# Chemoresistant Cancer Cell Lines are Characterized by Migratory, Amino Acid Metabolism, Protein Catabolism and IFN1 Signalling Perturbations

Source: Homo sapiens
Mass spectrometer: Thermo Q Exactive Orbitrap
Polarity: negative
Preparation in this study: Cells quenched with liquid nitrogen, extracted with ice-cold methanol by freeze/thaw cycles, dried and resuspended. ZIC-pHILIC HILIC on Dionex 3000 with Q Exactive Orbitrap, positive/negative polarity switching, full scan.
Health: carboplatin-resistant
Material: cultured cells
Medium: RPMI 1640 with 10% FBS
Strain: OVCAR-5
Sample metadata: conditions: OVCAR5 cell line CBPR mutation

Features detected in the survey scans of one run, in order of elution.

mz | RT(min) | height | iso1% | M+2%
405.1035 | 12.82 | 3.5e5 | - | -
383.1217 | 12.83 | 1.2e6 | - | -
391.1538 | 12.83 | 7.2e5 | - | -
279.9623 | 12.83 | 6.4e5 | - | -
295.0834 | 12.83 | 5.9e5 | - | -
287.0981 | 12.83 | 3.5e5 | - | -
171.0660 | 12.83 | 2.9e5 | - | -
325.6915 | 12.83 | 2.8e5 | - | -
226.7992 | 12.83 | 2.3e5 | - | -
168.0333 | 12.85 | 5.4e5 | - | -
205.8164 | 12.85 | 3.1e5 | - | -
250.9571 | 12.85 | 2.4e5 | - | -
203.8188 | 12.85 | 2.2e5 | - | -
202.0483 | 12.88 | 1.4e6 | - | -
311.1151 | 12.88 | 3.5e5 | - | -
190.0936 | 12.89 | 1.6e6 | - | -
277.9647 | 12.89 | 9.4e5 | - | -
248.9592 | 12.89 | 2.5e5 | - | -
384.1250 | 12.89 | 2.4e5 | - | -
241.9881 | 12.91 | 4.1e5 | - | -
332.1347 | 12.91 | 3.8e5 | - | -
229.7905 | 12.92 | 3.7e5 | - | -
372.2210 | 12.92 | 3.3e5 | - | -
205.8002 | 12.92 | 2.5e5 | - | -
140.0715 | 12.92 | 2.4e5 | - | -
281.9805 | 12.94 | 2.3e5 | - | -
242.0407 | 12.96 | 3.9e5 | - | -
487.3047 | 12.96 | 3.8e5 | - | -
200.0673 | 12.96 | 2.3e5 | - | -
278.7109 | 12.97 | 2.3e5 | - | -
238.7561 | 12.99 | 1.4e6 | - | -
173.0928 | 12.99 | 8.2e5 | - | -
315.7324 | 12.99 | 4.0e5 | - | -
296.0808 | 12.99 | 3.7e5 | - | -
219.1750 | 12.99 | 2.7e5 | - | -
494.5919 | 12.99 | 2.4e5 | - | -
287.0519 | 13.00 | 3.6e5 | - | -
218.0489 | 13.00 | 2.8e5 | - | -
342.9413 | 13.03 | 2.7e5 | - | -
386.6983 | 13.05 | 3.4e5 | - | -
